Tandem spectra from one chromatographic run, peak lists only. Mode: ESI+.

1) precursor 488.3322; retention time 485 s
107.072 : 26 / 133.091 : 30 / 146.093 : 25 / 166.088 : 57 / 177.110 : 60 / 217.118 : 26 / 254.139 : 35 / 265.168 : 25 / 309.198 : 26 / 351.201 : 35 / 380.294 : 26 / 450.309 : 27 / 485.386 : 56 / 488.332 : 999

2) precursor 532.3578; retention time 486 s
111.077 : 25 / 115.111 : 31 / 133.087 : 29 / 227.132 : 32 / 228.128 : 25 / 276.154 : 23 / 333.180 : 22 / 395.223 : 25 / 414.357 : 23 / 521.877 : 22 / 529.405 : 39 / 530.351 : 22 / 530.401 : 39 / 532.359 : 999

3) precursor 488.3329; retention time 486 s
89.061 : 38 / 133.078 : 11 / 166.096 : 14 / 169.121 : 12 / 177.111 : 35 / 221.138 : 25 / 235.133 : 12 / 266.168 : 12 / 351.199 : 23 / 477.353 : 15 / 485.352 : 20 / 485.376 : 23 / 486.378 : 14 / 488.333 : 999

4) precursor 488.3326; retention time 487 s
87.080 : 32 / 105.056 : 32 / 141.057 : 37 / 177.107 : 32 / 201.146 : 43 / 233.112 : 65 / 313.278 : 45 / 355.267 : 32 / 419.990 : 35 / 467.387 : 37 / 485.333 : 44 / 485.848 : 34 / 486.352 : 48 / 488.334 : 999

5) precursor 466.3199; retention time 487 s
89.057 : 55 / 119.077 : 48 / 133.086 : 91 / 155.070 : 39 / 207.107 : 40 / 223.063 : 48 / 305.166 : 42 / 427.371 : 71 / 441.987 : 45 / 445.379 : 65 / 446.372 : 56 / 463.348 : 43 / 464.348 : 69 / 466.320 : 999

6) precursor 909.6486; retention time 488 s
117.088 : 15 / 463.354 : 16 / 465.365 : 20 / 467.354 : 36 / 489.346 : 16 / 577.853 : 17 / 625.794 : 15 / 905.616 : 30 / 906.606 : 16 / 906.661 : 18 / 907.565 : 16 / 907.604 : 39 / 907.659 : 19 / 909.646 : 999

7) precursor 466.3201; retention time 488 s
89.060 : 80 / 99.113 : 46 / 123.077 : 53 / 123.114 : 51 / 159.118 : 55 / 221.113 : 71 / 255.213 : 58 / 261.130 : 55 / 295.243 : 55 / 404.373 : 60 / 463.361 : 119 / 464.314 : 51 / 464.357 : 90 / 466.319 : 999

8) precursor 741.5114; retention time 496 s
108.086 : 37 / 133.099 : 57 / 146.957 : 40 / 168.111 : 45 / 293.194 : 46 / 440.360 : 41 / 455.024 : 60 / 457.238 : 40 / 486.272 : 44 / 500.133 : 50 / 513.302 : 46 / 738.505 : 86 / 739.476 : 76 / 741.508 : 999

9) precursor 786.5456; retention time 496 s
101.094 : 65 / 157.125 : 63 / 166.132 : 65 / 183.140 : 67 / 184.071 : 76 / 231.152 : 63 / 233.174 : 63 / 293.215 : 76 / 358.158 : 74 / 782.487 : 74 / 783.461 : 101 / 783.547 : 175 / 784.581 : 130 / 786.537 : 999

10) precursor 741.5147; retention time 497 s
117.090 : 54 / 133.086 : 75 / 144.069 : 34 / 221.202 : 34 / 233.176 : 46 / 270.276 : 35 / 302.212 : 41 / 482.374 : 41 / 483.366 : 40 / 737.509 : 36 / 739.513 : 60 / 739.573 : 39 / 739.961 : 40 / 741.513 : 999

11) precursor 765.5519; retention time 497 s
108.087 : 96 / 236.151 : 71 / 276.205 : 64 / 279.154 : 66 / 287.147 : 69 / 311.301 : 106 / 396.784 : 66 / 469.292 : 73 / 761.581 : 343 / 762.583 : 492 / 762.991 : 69 / 763.527 : 137 / 763.581 : 289 / 765.549 : 999

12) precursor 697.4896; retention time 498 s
213.103 : 85 / 236.209 : 95 / 271.266 : 80 / 283.292 : 90 / 421.250 : 108 / 423.360 : 128 / 483.374 : 98 / 490.328 : 100 / 679.530 : 83 / 693.964 : 143 / 694.506 : 95 / 695.452 : 223 / 695.506 : 193 / 697.487 : 999

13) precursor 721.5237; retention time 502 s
184.074 : 38 / 204.153 : 30 / 331.172 : 33 / 439.232 : 33 / 631.657 : 30 / 667.533 : 30 / 716.469 : 36 / 717.478 : 36 / 717.555 : 169 / 718.481 : 84 / 718.558 : 153 / 719.478 : 171 / 719.542 : 65 / 721.518 : 999

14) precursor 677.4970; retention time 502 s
184.073 : 36 / 199.147 : 31 / 210.120 : 33 / 225.011 : 32 / 394.342 : 39 / 459.323 : 37 / 489.378 : 33 / 505.358 : 47 / 674.412 : 52 / 674.497 : 98 / 675.420 : 54 / 675.467 : 46 / 675.493 : 49 / 677.495 : 999

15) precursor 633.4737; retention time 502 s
123.115 : 240 / 142.092 : 305 / 171.063 : 333 / 209.080 : 370 / 227.126 : 240 / 353.232 : 240 / 379.218 : 268 / 419.316 : 277 / 465.354 : 277 / 630.471 : 398 / 630.525 : 314 / 631.440 : 647 / 631.473 : 999 / 631.586 : 259

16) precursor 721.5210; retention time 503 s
205.125 : 32 / 246.113 : 32 / 285.705 : 31 / 287.151 : 32 / 350.317 : 30 / 377.197 : 37 / 513.387 : 35 / 600.918 : 36 / 694.103 : 42 / 717.550 : 172 / 718.550 : 262 / 719.475 : 61 / 719.529 : 138 / 721.521 : 999

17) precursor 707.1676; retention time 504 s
223.068 : 72 / 225.047 : 72 / 298.085 : 88 / 355.083 : 83 / 356.073 : 121 / 371.100 : 121 / 372.104 : 127 / 374.098 : 104 / 447.124 : 142 / 549.713 : 72 / 703.495 : 129 / 704.492 : 151 / 705.492 : 363 / 707.168 : 999

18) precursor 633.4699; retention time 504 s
172.058 : 44 / 251.166 : 21 / 317.277 : 21 / 353.255 : 23 / 383.304 : 29 / 421.220 : 20 / 447.266 : 20 / 465.340 : 21 / 615.438 : 21 / 617.437 : 25 / 631.206 : 28 / 631.409 : 29 / 631.458 : 44 / 633.467 : 999

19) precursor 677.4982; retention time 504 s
182.057 : 30 / 184.072 : 51 / 186.074 : 32 / 199.117 : 29 / 249.067 : 29 / 490.351 : 36 / 673.524 : 31 / 674.445 : 59 / 674.502 : 51 / 675.373 : 37 / 675.438 : 87 / 675.561 : 36 / 675.951 : 56 / 677.495 : 999

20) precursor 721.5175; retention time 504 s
95.085 : 33 / 173.110 : 52 / 189.058 : 40 / 213.176 : 32 / 243.124 : 44 / 635.410 : 35 / 635.485 : 31 / 717.486 : 32 / 717.553 : 204 / 718.551 : 176 / 719.408 : 35 / 719.515 : 92 / 719.553 : 126 / 721.521 : 999

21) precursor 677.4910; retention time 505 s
81.031 : 41 / 169.090 : 32 / 189.044 : 31 / 215.091 : 57 / 253.105 : 37 / 283.275 : 51 / 421.347 : 35 / 674.469 : 46 / 674.527 : 65 / 675.435 : 105 / 675.495 : 65 / 675.556 : 38 / 675.618 : 76 / 677.497 : 999

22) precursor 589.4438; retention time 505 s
159.129 : 39 / 187.124 : 37 / 188.072 : 42 / 215.073 : 37 / 243.128 : 39 / 310.309 : 40 / 330.261 : 35 / 373.270 : 46 / 491.381 : 40 / 573.423 : 54 / 581.384 : 36 / 587.427 : 54 / 587.491 : 37 / 589.440 : 999

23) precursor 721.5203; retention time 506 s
173.088 : 40 / 184.058 : 56 / 184.075 : 54 / 209.153 : 39 / 264.152 : 40 / 717.488 : 76 / 717.552 : 131 / 718.427 : 40 / 718.500 : 77 / 718.550 : 239 / 719.388 : 57 / 719.475 : 73 / 720.003 : 50 / 721.522 : 999

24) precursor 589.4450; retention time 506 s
166.985 : 25 / 173.152 : 40 / 176.138 : 28 / 242.836 : 24 / 333.165 : 28 / 336.231 : 25 / 411.362 : 39 / 422.351 : 28 / 427.359 : 36 / 462.406 : 26 / 586.389 : 33 / 587.429 : 49 / 587.475 : 25 / 589.441 : 999

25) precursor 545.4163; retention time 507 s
113.059 : 43 / 125.000 : 54 / 125.091 : 63 / 135.119 : 48 / 154.019 : 65 / 167.110 : 43 / 230.129 : 40 / 344.759 : 44 / 422.771 : 48 / 451.533 : 46 / 543.385 : 98 / 543.444 : 43 / 543.888 : 41 / 545.417 : 999

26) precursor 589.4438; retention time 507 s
115.109 : 41 / 117.091 : 32 / 173.151 : 34 / 175.131 : 22 / 191.115 : 26 / 215.124 : 23 / 217.116 : 23 / 329.966 : 22 / 405.220 : 27 / 463.305 : 27 / 503.352 : 23 / 586.458 : 25 / 587.435 : 42 / 589.443 : 999

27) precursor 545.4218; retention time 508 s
103.076 : 37 / 183.102 : 35 / 237.234 : 37 / 261.152 : 42 / 293.130 : 41 / 313.199 : 46 / 333.239 : 35 / 343.245 : 34 / 355.247 : 34 / 527.366 : 35 / 542.041 : 35 / 543.332 : 37 / 543.385 : 106 / 545.417 : 999

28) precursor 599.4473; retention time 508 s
178.901 : 72 / 214.155 : 91 / 289.233 : 96 / 314.941 : 83 / 339.253 : 75 / 427.309 : 99 / 483.271 : 80 / 496.018 : 86 / 503.344 : 112 / 596.464 : 88 / 597.353 : 91 / 597.426 : 222 / 597.467 : 107 / 599.449 : 999

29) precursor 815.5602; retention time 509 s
93.075 : 61 / 108.087 : 61 / 117.094 : 78 / 175.128 : 67 / 195.143 : 80 / 277.191 : 65 / 291.216 : 108 / 337.725 : 60 / 411.255 : 61 / 557.328 : 75 / 811.504 : 76 / 813.546 : 151 / 813.597 : 173 / 815.558 : 999

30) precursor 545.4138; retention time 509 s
109.077 : 50 / 109.098 : 45 / 127.149 : 53 / 226.943 : 55 / 263.037 : 45 / 293.138 : 90 / 389.240 : 50 / 485.288 : 50 / 524.401 : 64 / 525.287 : 52 / 529.745 : 55 / 542.391 : 48 / 543.395 : 81 / 545.419 : 999

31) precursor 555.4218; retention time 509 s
139.072 : 82 / 190.176 : 88 / 216.097 : 79 / 224.103 : 82 / 245.098 : 82 / 246.021 : 103 / 277.209 : 76 / 297.044 : 79 / 308.248 : 76 / 367.180 : 91 / 483.261 : 79 / 552.531 : 200 / 553.282 : 118 / 555.420 : 999

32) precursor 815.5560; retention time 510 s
99.080 : 63 / 181.087 : 53 / 273.194 : 63 / 314.212 : 54 / 336.719 : 51 / 483.386 : 60 / 811.591 : 128 / 812.321 : 56 / 812.559 : 53 / 813.083 : 160 / 813.230 : 137 / 813.493 : 72 / 813.575 : 298 / 815.557 : 999

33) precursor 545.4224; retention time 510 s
293.133 : 46 / 323.158 : 33 / 324.986 : 33 / 327.257 : 43 / 342.215 : 38 / 380.258 : 48 / 385.196 : 36 / 395.374 : 46 / 447.296 : 65 / 467.817 : 39 / 493.995 : 36 / 500.874 : 41 / 543.400 : 84 / 545.417 : 999

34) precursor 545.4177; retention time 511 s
144.042 : 50 / 161.138 : 39 / 167.074 : 43 / 173.091 : 57 / 223.076 : 46 / 223.158 : 46 / 267.270 : 68 / 374.963 : 44 / 385.299 : 57 / 390.252 : 37 / 474.306 : 52 / 543.310 : 43 / 543.390 : 78 / 545.416 : 999

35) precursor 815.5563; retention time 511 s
177.115 : 61 / 184.071 : 65 / 189.109 : 61 / 267.171 : 79 / 367.156 : 61 / 483.132 : 63 / 661.443 : 63 / 677.402 : 65 / 811.541 : 85 / 811.595 : 93 / 813.061 : 91 / 813.558 : 135 / 813.592 : 119 / 815.555 : 999

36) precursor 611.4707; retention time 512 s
171.119 : 65 / 189.122 : 60 / 225.148 : 63 / 423.362 : 999 / 424.361 : 309 / 425.370 : 58 / 485.350 : 70 / 538.814 : 60 / 592.363 : 70 / 608.417 : 57 / 609.327 : 76 / 609.396 : 108 / 609.442 : 120 / 609.589 : 107

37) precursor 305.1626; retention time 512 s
80.929 : 489 / 80.948 : 361 / 199.131 : 680 / 242.846 : 425 / 262.027 : 468 / 274.877 : 383 / 282.892 : 404 / 303.146 : 999 / 303.212 : 383

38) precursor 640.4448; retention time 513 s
89.059 : 74 / 173.086 : 74 / 222.240 : 72 / 243.210 : 82 / 254.245 : 67 / 345.730 : 101 / 467.377 : 101 / 618.726 : 72 / 624.546 : 80 / 626.047 : 69 / 637.443 : 93 / 637.518 : 151 / 638.447 : 137 / 640.449 : 999

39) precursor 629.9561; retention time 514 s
117.094 : 343 / 118.101 : 250 / 135.113 : 328 / 173.151 : 562 / 175.131 : 304 / 185.134 : 999 / 231.047 : 234 / 233.187 : 265 / 243.176 : 500 / 356.064 : 297 / 360.765 : 265 / 383.327 : 312 / 627.416 : 398 / 627.478 : 710

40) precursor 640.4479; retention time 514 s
97.100 : 53 / 101.063 : 55 / 113.061 : 57 / 167.088 : 53 / 184.894 : 53 / 311.299 : 53 / 353.199 : 52 / 366.228 : 62 / 394.040 : 59 / 625.044 : 55 / 637.463 : 100 / 638.413 : 100 / 638.503 : 64 / 640.443 : 999

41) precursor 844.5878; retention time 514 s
244.171 : 184 / 467.243 : 157 / 488.418 : 157 / 619.378 : 178 / 765.481 : 178 / 802.462 : 167 / 840.351 : 173 / 840.579 : 194 / 841.502 : 194 / 841.568 : 243 / 842.504 : 178 / 842.583 : 211 / 842.876 : 205 / 844.589 : 999

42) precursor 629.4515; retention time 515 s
81.030 : 447 / 115.106 : 355 / 117.092 : 532 / 173.153 : 815 / 185.136 : 592 / 214.154 : 999 / 231.195 : 546 / 233.173 : 335 / 243.175 : 723 / 329.232 : 486 / 626.391 : 316 / 626.445 : 506 / 626.520 : 500 / 627.469 : 361

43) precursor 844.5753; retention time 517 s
101.098 : 85 / 117.090 : 112 / 175.134 : 104 / 196.160 : 69 / 217.103 : 71 / 267.103 : 96 / 330.213 : 69 / 485.328 : 94 / 831.052 : 79 / 841.554 : 108 / 841.608 : 96 / 842.557 : 90 / 842.633 : 92 / 844.578 : 999

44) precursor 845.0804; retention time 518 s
101.095 : 70 / 110.059 : 46 / 157.101 : 50 / 463.326 : 59 / 828.716 : 49 / 831.046 : 54 / 841.561 : 69 / 842.095 : 79 / 842.502 : 56 / 842.572 : 76 / 843.139 : 50 / 843.404 : 64 / 843.570 : 274 / 845.080 : 999

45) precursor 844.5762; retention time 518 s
87.044 : 75 / 101.101 : 53 / 108.087 : 83 / 198.094 : 59 / 359.743 : 52 / 665.499 : 58 / 825.569 : 77 / 840.589 : 44 / 840.823 : 46 / 841.086 : 65 / 841.673 : 71 / 842.088 : 71 / 842.591 : 87 / 844.580 : 999

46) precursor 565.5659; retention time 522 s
133.087 : 111 / 281.294 : 254 / 282.280 : 886 / 283.279 : 335 / 284.284 : 139 / 299.309 : 169 / 310.312 : 655 / 311.309 : 169 / 562.420 : 136 / 562.569 : 377 / 563.373 : 130 / 563.426 : 169 / 563.562 : 106 / 565.569 : 999

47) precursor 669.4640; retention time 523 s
155.098 : 132 / 184.075 : 179 / 219.136 : 110 / 264.272 : 122 / 283.267 : 110 / 311.296 : 166 / 646.570 : 110 / 648.411 : 107 / 649.620 : 107 / 652.704 : 129 / 666.546 : 119 / 667.452 : 204 / 667.518 : 160 / 669.466 : 999

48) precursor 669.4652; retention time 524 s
195.805 : 62 / 214.154 : 57 / 236.236 : 55 / 267.118 : 59 / 283.262 : 60 / 291.210 : 57 / 333.823 : 60 / 637.431 : 57 / 666.435 : 123 / 666.714 : 59 / 667.113 : 99 / 667.442 : 141 / 667.514 : 156 / 669.463 : 999

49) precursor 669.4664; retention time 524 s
129.071 : 74 / 157.104 : 74 / 184.077 : 90 / 185.077 : 71 / 187.105 : 92 / 268.184 : 71 / 284.822 : 100 / 352.973 : 71 / 417.246 : 92 / 666.210 : 131 / 666.448 : 141 / 666.699 : 92 / 667.523 : 71 / 669.465 : 999

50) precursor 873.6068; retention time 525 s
117.090 : 186 / 181.008 : 127 / 193.100 : 131 / 217.142 : 151 / 302.998 : 123 / 311.144 : 131 / 311.214 : 159 / 737.501 : 131 / 771.489 : 127 / 805.408 : 143 / 844.633 : 123 / 869.660 : 119 / 871.594 : 135 / 873.603 : 999

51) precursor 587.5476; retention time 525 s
89.056 : 127 / 99.075 : 133 / 149.130 : 99 / 186.120 : 106 / 230.139 : 89 / 351.231 : 92 / 365.321 : 86 / 386.755 : 106 / 411.360 : 150 / 426.363 : 99 / 501.366 : 106 / 543.366 : 92 / 585.465 : 547 / 587.543 : 999

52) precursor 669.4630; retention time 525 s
287.055 : 72 / 346.786 : 72 / 409.269 : 72 / 417.215 : 103 / 541.248 : 72 / 666.428 : 70 / 666.478 : 74 / 666.520 : 77 / 666.560 : 87 / 666.751 : 85 / 666.987 : 85 / 667.477 : 70 / 667.509 : 72 / 669.462 : 999

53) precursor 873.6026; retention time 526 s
253.845 : 127 / 286.141 : 131 / 359.199 : 134 / 438.289 : 124 / 482.340 : 114 / 545.366 : 131 / 582.920 : 127 / 862.884 : 121 / 869.889 : 118 / 870.589 : 121 / 870.643 : 144 / 871.584 : 222 / 871.644 : 176 / 873.605 : 999

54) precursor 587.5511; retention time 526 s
82.944 : 77 / 115.078 : 79 / 195.150 : 89 / 221.098 : 62 / 308.933 : 69 / 331.209 : 62 / 399.343 : 67 / 411.357 : 134 / 437.218 : 69 / 447.316 : 67 / 585.380 : 97 / 585.409 : 99 / 585.474 : 64 / 587.543 : 999

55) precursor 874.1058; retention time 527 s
186.129 : 92 / 194.140 : 81 / 214.137 : 89 / 225.091 : 86 / 286.189 : 78 / 291.213 : 114 / 399.288 : 89 / 617.382 : 94 / 701.378 : 100 / 787.032 : 97 / 871.577 : 142 / 872.083 : 94 / 872.594 : 153 / 874.104 : 999

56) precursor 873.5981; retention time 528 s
117.093 : 249 / 175.130 : 152 / 228.816 : 78 / 267.857 : 109 / 540.448 : 81 / 545.872 : 90 / 564.379 : 88 / 707.461 : 78 / 788.628 : 116 / 870.553 : 88 / 870.608 : 90 / 871.125 : 107 / 871.601 : 214 / 873.604 : 999

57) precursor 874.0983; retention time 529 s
108.086 : 93 / 171.064 : 73 / 197.074 : 79 / 280.182 : 73 / 289.156 : 71 / 325.213 : 73 / 331.212 : 99 / 445.278 : 93 / 544.718 : 82 / 554.371 : 82 / 870.118 : 95 / 871.623 : 71 / 872.588 : 203 / 874.104 : 999

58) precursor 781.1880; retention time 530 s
167.079 : 84 / 217.108 : 74 / 251.129 : 91 / 297.089 : 89 / 314.307 : 98 / 372.102 : 74 / 446.118 : 115 / 504.115 : 84 / 764.060 : 79 / 777.499 : 113 / 777.579 : 77 / 779.220 : 82 / 779.595 : 118 / 781.188 : 999

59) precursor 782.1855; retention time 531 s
195.810 : 119 / 195.998 : 116 / 226.044 : 116 / 300.063 : 228 / 358.070 : 143 / 373.105 : 222 / 445.112 : 194 / 494.966 : 116 / 589.366 : 119 / 778.238 : 164 / 778.508 : 184 / 779.517 : 119 / 779.583 : 143 / 782.186 : 999

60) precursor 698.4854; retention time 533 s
150.098 : 82 / 173.157 : 170 / 186.124 : 94 / 190.905 : 164 / 194.084 : 82 / 207.093 : 79 / 280.247 : 106 / 297.133 : 82 / 426.385 : 106 / 444.352 : 112 / 627.478 : 97 / 695.526 : 91 / 696.716 : 130 / 698.487 : 999

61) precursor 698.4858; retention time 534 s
108.086 : 42 / 178.913 : 56 / 185.130 : 41 / 190.905 : 46 / 208.922 : 41 / 214.159 : 53 / 227.126 : 45 / 244.166 : 41 / 280.262 : 53 / 695.526 : 86 / 695.573 : 60 / 696.554 : 48 / 696.596 : 97 / 698.489 : 999

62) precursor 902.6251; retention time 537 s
117.091 : 94 / 173.077 : 97 / 197.090 : 90 / 229.144 : 121 / 245.137 : 97 / 355.232 : 90 / 417.306 : 94 / 565.780 : 111 / 640.168 : 97 / 734.502 : 108 / 785.077 : 104 / 899.265 : 101 / 900.156 : 139 / 902.620 : 999

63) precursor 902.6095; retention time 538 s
171.058 : 84 / 184.891 : 69 / 185.131 : 82 / 259.061 : 63 / 319.878 : 63 / 384.041 : 69 / 397.069 : 79 / 523.947 : 76 / 676.924 : 66 / 899.680 : 76 / 900.129 : 119 / 900.619 : 66 / 900.673 : 108 / 902.618 : 999

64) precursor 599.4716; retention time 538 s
81.032 : 79 / 137.104 : 77 / 215.146 : 79 / 217.079 : 86 / 236.235 : 79 / 267.178 : 79 / 284.810 : 79 / 302.207 : 84 / 319.215 : 67 / 411.323 : 79 / 411.362 : 999 / 412.374 : 245 / 413.368 : 115 / 597.440 : 72

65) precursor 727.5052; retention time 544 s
115.074 : 56 / 301.699 : 60 / 301.864 : 63 / 495.320 : 56 / 503.312 : 62 / 562.871 : 65 / 635.426 : 56 / 663.000 : 54 / 686.417 : 54 / 723.500 : 56 / 723.544 : 76 / 724.439 : 54 / 725.535 : 129 / 727.505 : 999

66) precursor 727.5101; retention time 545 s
141.091 : 84 / 195.146 : 84 / 202.140 : 93 / 215.150 : 108 / 233.076 : 114 / 255.191 : 102 / 261.209 : 84 / 269.182 : 87 / 302.205 : 87 / 389.259 : 102 / 686.440 : 129 / 724.490 : 153 / 725.592 : 195 / 727.506 : 999

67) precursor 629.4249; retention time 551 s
80.949 : 207 / 108.086 : 186 / 124.088 : 186 / 132.990 : 221 / 190.891 : 221 / 204.151 : 221 / 244.172 : 314 / 310.305 : 186 / 422.996 : 207 / 447.248 : 193 / 463.979 : 186 / 554.331 : 193 / 627.293 : 450 / 629.426 : 999

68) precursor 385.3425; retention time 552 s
123.041 : 684 / 125.093 : 605 / 143.958 : 710 / 167.063 : 500 / 186.137 : 552 / 197.073 : 631 / 239.082 : 736 / 255.116 : 631 / 321.317 : 526 / 338.343 : 999 / 383.203 : 552 / 383.258 : 841 / 383.413 : 631 / 385.341 : 946

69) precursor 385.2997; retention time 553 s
111.115 : 611 / 130.158 : 611 / 195.065 : 555 / 202.988 : 555 / 224.152 : 722 / 233.012 : 527 / 265.177 : 611 / 307.221 : 999 / 365.076 : 527 / 369.140 : 472 / 383.270 : 777 / 383.410 : 611

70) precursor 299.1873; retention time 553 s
95.087 : 526 / 119.085 : 508 / 175.145 : 345 / 178.112 : 672 / 195.116 : 327 / 233.071 : 472 / 242.844 : 327 / 268.154 : 345 / 283.171 : 763 / 284.066 : 999 / 284.089 : 599 / 285.075 : 363 / 297.132 : 345 / 297.244 : 345

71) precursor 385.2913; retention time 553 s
97.103 : 116 / 137.061 : 103 / 181.157 : 85 / 203.071 : 81 / 253.061 : 100 / 292.799 : 81 / 321.313 : 94 / 338.347 : 66 / 345.217 : 81 / 366.000 : 106 / 383.272 : 313 / 383.325 : 179 / 383.419 : 135 / 385.291 : 999

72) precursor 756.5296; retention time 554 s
185.130 : 141 / 190.902 : 154 / 241.260 : 109 / 267.177 : 138 / 416.770 : 106 / 419.773 : 106 / 494.269 : 164 / 577.848 : 100 / 753.022 : 177 / 753.267 : 161 / 754.147 : 109 / 754.568 : 151 / 754.650 : 125 / 756.526 : 999

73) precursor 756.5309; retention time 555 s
108.083 : 91 / 146.118 : 100 / 282.277 : 77 / 361.056 : 83 / 447.290 : 94 / 546.650 : 91 / 584.963 : 77 / 587.408 : 86 / 753.254 : 166 / 753.472 : 148 / 753.624 : 137 / 754.614 : 131 / 754.671 : 91 / 756.527 : 999

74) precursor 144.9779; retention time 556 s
98.059 : 46 / 121.966 : 999 / 131.964 : 133 / 144.980 : 204

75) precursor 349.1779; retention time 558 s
215.867 : 42 / 254.168 : 59 / 333.221 : 44 / 347.156 : 35 / 347.183 : 106 / 347.216 : 35 / 349.183 : 999

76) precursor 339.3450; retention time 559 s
109.102 : 510 / 111.114 : 680 / 114.090 : 999 / 152.151 : 510 / 173.067 : 574 / 209.083 : 510 / 219.230 : 701 / 233.222 : 510 / 261.185 : 531 / 321.174 : 638 / 337.125 : 616 / 337.201 : 616 / 337.258 : 531 / 339.343 : 680

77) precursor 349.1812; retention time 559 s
98.984 : 39 / 127.144 : 29 / 178.900 : 46 / 183.077 : 28 / 207.017 : 40 / 242.121 : 31 / 303.055 : 34 / 347.104 : 50 / 347.167 : 98 / 349.184 : 999

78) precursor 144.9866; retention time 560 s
121.966 : 999 / 127.971 : 37 / 131.962 : 126

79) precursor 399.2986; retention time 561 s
131.078 : 297 / 161.978 : 343 / 162.133 : 328 / 163.110 : 390 / 191.018 : 359 / 192.896 : 453 / 233.109 : 297 / 283.052 : 312 / 319.118 : 312 / 356.150 : 375 / 363.260 : 515 / 367.997 : 999 / 396.999 : 312 / 397.248 : 359

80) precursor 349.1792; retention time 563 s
98.985 : 65 / 130.024 : 38 / 168.004 : 33 / 181.045 : 36 / 277.168 : 38 / 347.166 : 42 / 347.226 : 26 / 347.256 : 33 / 347.330 : 29 / 349.183 : 999

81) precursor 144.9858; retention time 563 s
80.943 : 55 / 121.965 : 999 / 131.962 : 239 / 142.026 : 78

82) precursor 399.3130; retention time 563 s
123.038 : 67 / 175.148 : 89 / 189.166 : 70 / 190.908 : 134 / 242.929 : 73 / 251.125 : 83 / 261.118 : 64 / 267.133 : 73 / 282.067 : 54 / 286.167 : 67 / 367.998 : 89 / 397.292 : 204 / 399.310 : 999

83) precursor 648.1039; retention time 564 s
80.948 : 108 / 115.075 : 132 / 117.093 : 141 / 218.112 : 81 / 233.163 : 84 / 327.235 : 117 / 401.206 : 108 / 480.213 : 87 / 483.359 : 81 / 485.209 : 102 / 583.369 : 87 / 644.494 : 102 / 645.471 : 175 / 648.108 : 999

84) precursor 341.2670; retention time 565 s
154.173 : 124 / 175.001 : 72 / 190.100 : 82 / 198.986 : 69 / 203.049 : 72 / 209.162 : 59 / 209.173 : 78 / 211.108 : 75 / 223.163 : 78 / 235.997 : 72 / 265.124 : 72 / 339.127 : 95 / 339.347 : 91 / 341.264 : 999

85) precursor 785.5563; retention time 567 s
123.043 : 111 / 233.181 : 105 / 291.215 : 159 / 452.723 : 146 / 532.012 : 105 / 546.142 : 118 / 737.466 : 130 / 740.021 : 105 / 782.381 : 130 / 782.586 : 118 / 783.087 : 111 / 783.539 : 165 / 784.054 : 118 / 785.548 : 999

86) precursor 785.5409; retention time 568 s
89.048 : 45 / 90.983 : 45 / 108.086 : 62 / 209.085 : 46 / 367.167 : 50 / 374.199 : 55 / 375.192 : 59 / 417.842 : 79 / 671.916 : 57 / 684.125 : 55 / 781.578 : 57 / 783.526 : 96 / 783.578 : 76 / 785.549 : 999

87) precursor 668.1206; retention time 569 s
79.055 : 622 / 108.088 : 641 / 186.123 : 735 / 231.163 : 584 / 244.173 : 811 / 285.241 : 622 / 340.921 : 547 / 382.201 : 566 / 401.277 : 904 / 656.479 : 547 / 665.944 : 584 / 666.215 : 622 / 666.453 : 999 / 666.573 : 584

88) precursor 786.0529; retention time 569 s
80.945 : 165 / 103.074 : 216 / 108.087 : 178 / 173.079 : 318 / 200.038 : 223 / 387.236 : 204 / 429.266 : 229 / 466.463 : 216 / 480.386 : 184 / 630.929 : 197 / 780.830 : 204 / 782.222 : 331 / 783.411 : 210 / 786.045 : 999

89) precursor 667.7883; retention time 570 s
117.093 : 300 / 267.155 : 111 / 307.953 : 123 / 480.756 : 117 / 498.264 : 114 / 648.631 : 174 / 648.851 : 123 / 665.435 : 256 / 665.575 : 225 / 665.799 : 120 / 665.949 : 389 / 666.120 : 130 / 666.205 : 215 / 667.787 : 999

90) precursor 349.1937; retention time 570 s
155.148 : 999 / 183.098 : 677 / 209.074 : 741 / 253.125 : 612 / 285.899 : 709 / 286.188 : 677 / 286.938 : 741 / 287.156 : 805 / 293.110 : 870 / 293.157 : 709 / 329.195 : 612 / 347.141 : 773 / 347.188 : 805 / 347.251 : 709

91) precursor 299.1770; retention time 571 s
130.999 : 300 / 139.072 : 233 / 189.139 : 211 / 213.053 : 266 / 222.200 : 244 / 239.148 : 311 / 253.178 : 211 / 258.162 : 300 / 261.195 : 244 / 263.897 : 444 / 283.169 : 377 / 284.005 : 244 / 284.064 : 999 / 297.243 : 222
